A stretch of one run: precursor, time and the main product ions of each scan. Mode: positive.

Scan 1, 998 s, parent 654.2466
mz,intensity
184.0739,3
355.0702,2
581.2428,35
636.5892,16
637.2012,4
637.3055,100

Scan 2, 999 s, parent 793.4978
mz,intensity
184.0733,45
185.0769,5
195.0030,100
196.0070,6
385.2731,6
577.5111,8
600.5051,6
622.4897,36
723.7704,4

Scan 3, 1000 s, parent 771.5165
mz,intensity
70.9550,23
70.9595,28
75.9091,3
104.0933,3
133.0502,4
184.0733,49
198.1705,5
203.1810,5
237.2848,4
270.2291,7
311.2576,5
313.2733,26
314.2772,38
315.2800,21
340.2948,8
359.2624,4
599.5055,9
600.5052,14
601.5101,100
613.3895,4
721.8378,4
723.6613,5
733.7783,4

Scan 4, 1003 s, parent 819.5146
mz,intensity
184.0734,100
185.0771,2
195.0030,79
196.0062,7
220.1228,2
220.9989,16
608.9867,3
626.5222,3
647.5035,2
648.5057,26
723.7621,4

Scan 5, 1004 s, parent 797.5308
mz,intensity
138.9324,3
184.0734,99
185.0773,5
203.1806,6
223.9720,3
264.2697,3
270.2323,4
339.2899,33
340.2929,27
358.2578,3
625.5239,6
626.5223,100

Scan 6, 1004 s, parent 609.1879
mz,intensity
70.9894,7
70.9936,30
73.0477,5
84.9251,2
85.8928,2
91.0582,13
104.1075,13
149.0449,32
167.0554,61
184.0737,15
221.0847,14
225.0441,3
239.0953,23
281.0519,15
299.0617,86
344.9762,21
357.2944,4
359.0284,37
415.0368,100
433.0453,5
503.1040,6
599.0618,4

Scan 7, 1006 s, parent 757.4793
mz,intensity
134.9819,27
184.0734,63
185.0770,15
186.0787,6
429.2392,5
623.5048,10
645.4853,100
757.4712,33

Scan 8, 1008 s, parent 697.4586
mz,intensity
167.1066,9
184.0732,2
205.1588,7
223.1693,4
264.2680,4
363.1721,49
419.2346,100
475.2973,54

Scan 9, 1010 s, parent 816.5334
mz,intensity
61.9050,2
95.0863,3
97.0293,3
119.0866,3
125.9306,3
184.0734,75
185.0754,3
204.1833,4
339.2901,12
340.2948,15
362.2736,5
386.2776,14
387.2806,15
388.2836,7
439.7509,4
470.5733,3
599.5016,11
601.5187,7
625.5195,11
626.5201,17
627.5269,96
636.5905,16
647.5031,6
654.6076,4
673.5095,44
674.5129,24
675.5163,100

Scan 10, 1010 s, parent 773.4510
mz,intensity
114.9151,3
144.0541,4
150.9558,34
177.0225,3
184.0734,76
185.0771,5
250.2876,3
260.0992,3
265.2495,3
337.2739,5
391.9370,4
601.5195,100
661.4578,8
723.8159,5
773.4492,58

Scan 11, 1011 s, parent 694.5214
mz,intensity
71.0024,5
71.0067,11
184.0736,20
185.0777,7
186.0794,1
402.9669,1
505.8102,1
621.3653,5
677.4355,5
694.5234,100

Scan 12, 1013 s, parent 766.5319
mz,intensity
67.0171,4
70.9716,4
72.0166,23
81.0709,4
83.0856,4
93.1023,3
97.1020,7
170.0583,7
184.0733,100
185.0779,6
313.2747,24
314.2747,16
317.9656,4
339.2899,20
340.2929,32
598.4853,31
624.5043,25
626.5209,32
723.8173,9

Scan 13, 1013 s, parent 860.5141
mz,intensity
120.9663,10
164.0084,56
184.0737,19
236.0310,4
487.2252,3
600.5041,7
675.5347,44
697.5192,7
719.5011,100
737.5069,5
802.5328,5
817.4787,37
860.5191,40

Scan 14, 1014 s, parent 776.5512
mz,intensity
184.0734,100
223.0642,5
297.0843,2
299.0622,7
339.2894,38
340.2934,45
341.9268,2
355.0689,15
359.0294,3
371.1010,8
429.0886,9
723.8219,3

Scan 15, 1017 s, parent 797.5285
mz,intensity
120.9665,6
170.1298,3
184.0736,100
250.9830,4
299.3496,3
302.2861,3
313.2737,14
339.2893,6
361.2730,16
363.2889,6
391.2835,3
459.2474,56
460.2512,52
601.5146,3
613.5208,4
723.7862,5
785.0761,4

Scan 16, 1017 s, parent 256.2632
mz,intensity
50.9382,6
60.0451,7
64.9300,7
85.0291,8
97.0290,8
203.0745,9
221.0845,10
239.1495,13
256.2636,100

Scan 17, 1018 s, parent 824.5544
mz,intensity
58.0661,14
179.9832,3
184.0734,100
264.2687,29
265.2716,14
266.2776,6
282.2795,3
300.2906,3
341.3048,10
385.2740,6
410.6889,2
534.5233,3
535.5256,3
536.5298,9
546.5245,38
547.5269,14
548.5320,54
550.5439,2
564.5365,21
565.5336,9
566.5419,27
629.5490,14
637.5209,3
643.4707,6
671.5033,27
723.8267,2
726.5898,16
728.5936,40
767.4620,6

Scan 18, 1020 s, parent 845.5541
mz,intensity
184.0734,100
185.0770,4
250.9177,2
317.8649,2
353.3029,2
355.0716,7
366.3057,2
371.1025,3
398.2714,3
466.1400,2
588.5338,3
649.5168,3
663.4276,4
663.5353,96
682.3521,3
723.8696,4
768.5809,11
810.4686,2
812.4651,3

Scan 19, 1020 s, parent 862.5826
mz,intensity
71.0864,2
72.0706,9
85.1017,4
86.0609,3
95.0866,3
115.1257,2
129.8330,3
184.0734,100
185.0492,2
185.0775,3
337.7187,3
585.5227,55
602.5223,10
633.3536,3
649.5177,13
677.5477,39
816.3679,3

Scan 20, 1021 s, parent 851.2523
mz,intensity
71.0632,15
71.0676,11
102.0554,33
119.1106,2
184.0735,100
223.0635,5
252.0031,3
256.1211,2
264.2682,5
285.0087,3
292.2291,3
299.0612,4
316.7906,2
338.3966,2
355.0696,25
356.0702,22
360.0282,3
371.1032,13
372.1031,12
429.0882,8
430.0903,10
441.7699,3
547.5259,5
567.7559,2
573.5443,4
607.5071,3
723.8823,4
753.5964,3
768.0989,3
816.0955,3

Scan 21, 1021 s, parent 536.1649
mz,intensity
85.0329,4
113.8752,4
167.0559,7
187.9562,4
239.0952,6
252.2682,5
253.2724,5
281.0526,18
299.0617,100
299.0933,5
359.0268,8
364.2238,4
383.1855,4
396.3712,4
415.0363,32
503.1057,24

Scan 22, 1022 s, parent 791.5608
mz,intensity
81.0707,2
184.0732,39
185.0772,3
204.1836,3
223.0640,3
237.0794,27
238.0801,12
299.0611,18
300.0621,14
355.0697,28
356.0703,27
359.0293,9
360.0270,10
361.2742,3
362.2783,7
363.2815,8
371.0996,18
372.1006,16
429.0901,16
430.0900,19
445.1208,2
446.1191,5
448.4240,2
602.5239,24
606.5569,2
648.5079,17
649.5122,17
650.5136,100
711.5367,3

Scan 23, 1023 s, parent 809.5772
mz,intensity
59.0739,3
184.0734,100
185.0770,23
186.0777,14
222.0889,3
624.5060,4
809.5829,5

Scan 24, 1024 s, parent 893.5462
mz,intensity
72.0107,2
111.1174,3
184.0735,31
257.9673,3
272.7144,3
283.0194,100
464.3155,4
526.3275,5
611.5436,46
633.5257,20
645.4748,3
651.5298,4
893.5535,92

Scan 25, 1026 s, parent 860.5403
mz,intensity
184.0734,26
185.0765,4
186.0782,4
236.0294,100
600.5057,4
625.5164,4
647.5038,9
675.5342,15
745.4754,5
860.5402,8

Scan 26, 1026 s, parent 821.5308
mz,intensity
85.0767,4
104.1073,2
160.2088,2
170.0791,2
184.0734,100
185.0764,18
186.0783,10
195.0027,29
223.0646,2
250.2549,3
339.2892,5
340.2918,4
492.5258,2
636.5417,9
723.8044,4
821.5391,5

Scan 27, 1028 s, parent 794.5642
mz,intensity
59.0613,9
60.0816,3
184.0734,100
185.0770,9
186.0787,7
207.9993,6
262.2536,9
264.2702,3
385.2744,19
586.5573,3
598.5586,19
611.5138,3
616.5624,11
778.6314,2

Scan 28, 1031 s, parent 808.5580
mz,intensity
184.0734,100
264.2686,32
265.2722,16
266.2754,6
339.2897,4
530.5298,8
531.5339,4
532.5375,11
548.5400,13
549.5437,6
550.5469,16
624.5079,3
625.5151,24
710.5930,13
712.6000,34

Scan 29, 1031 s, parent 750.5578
mz,intensity
184.0734,100
185.0770,14
610.4918,19

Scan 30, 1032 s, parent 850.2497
mz,intensity
91.0580,10
116.0710,2
149.0450,18
167.0557,31
184.0734,100
221.0842,28
223.0636,5
225.0433,8
239.0949,79
281.0514,5
295.1036,7
299.0618,29
313.1124,4
355.0699,37
359.0290,14
371.1015,11
415.0367,44
418.9960,5
429.0901,15
445.1203,3
460.9505,25
475.0033,35
478.9613,9
489.0524,4
493.0141,7
534.9700,3
549.0222,76
563.0773,8
567.0316,6
637.0935,64
637.5182,11
655.1016,2
725.1579,5

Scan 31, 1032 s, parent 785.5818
mz,intensity
70.9786,10
70.9830,2
163.0128,9
184.0734,100
185.0771,26
186.0777,16
600.5084,10
645.4843,29

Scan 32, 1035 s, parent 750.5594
mz,intensity
86.0970,3
146.9820,3
184.0735,100
185.0771,23
186.0786,12
358.3113,3
369.7942,2
547.4795,2
569.4552,11
572.5383,3
623.5022,11
693.4429,15

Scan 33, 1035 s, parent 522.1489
mz,intensity
149.0450,7
167.0554,12
239.0958,5
281.0515,15
299.0618,100
359.0280,9
415.0370,24
503.1074,16

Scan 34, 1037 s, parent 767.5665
mz,intensity
184.0735,31
185.0768,3
340.2929,3
552.5075,5
577.5218,10
578.5228,100
624.5012,4
625.5035,4
626.5141,16
638.5189,3

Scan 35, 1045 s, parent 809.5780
mz,intensity
184.0735,100
185.0770,30
186.0777,21
187.0810,2
809.5799,7

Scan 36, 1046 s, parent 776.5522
mz,intensity
91.0580,2
95.0863,2
149.0452,2
167.0556,5
184.0734,52
221.0847,6
225.0433,3
239.0950,10
265.2528,4
266.2559,3
299.0612,4
339.2896,5
340.2928,5
355.0686,5
359.0281,3
385.2749,3
386.2756,3
387.2820,4
388.2816,3
415.0364,3
418.9967,2
475.0031,9
549.0234,3
563.0728,5
603.5349,8
604.5383,100
635.5045,19

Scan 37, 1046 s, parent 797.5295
mz,intensity
184.0734,36
185.0768,5
195.0030,100
196.0065,16
197.0074,13
203.1800,4
269.2270,4
341.3047,29
361.2758,6
605.5411,9
614.5204,4
627.5334,51

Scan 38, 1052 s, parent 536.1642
mz,intensity
149.0450,9
167.0556,14
221.0838,3
223.0638,6
239.0949,8
281.0509,14
297.0824,3
299.0618,100
344.9763,2
359.0284,12
415.0367,31
503.1076,23
519.1393,4

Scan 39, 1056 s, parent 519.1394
mz,intensity
73.0477,2
91.0580,7
149.0450,17
167.0555,26
221.0844,4
223.0637,7
239.0950,9
281.0509,16
299.0620,100
341.0178,2
344.9765,10
359.0284,13
415.0368,31
503.1073,2

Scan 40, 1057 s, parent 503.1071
mz,intensity
73.0477,2
91.0579,7
149.0448,23
167.0554,36
221.0842,6
239.0948,13
281.0508,17
299.0617,100
341.0175,3
344.9762,10
359.0281,20
415.0366,49
503.1073,10

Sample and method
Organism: Mus musculus
MS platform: Q Exactive
This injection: extract: chloroform lipid extract, 3x diluted; material: whole brain; genotype: wild type
Data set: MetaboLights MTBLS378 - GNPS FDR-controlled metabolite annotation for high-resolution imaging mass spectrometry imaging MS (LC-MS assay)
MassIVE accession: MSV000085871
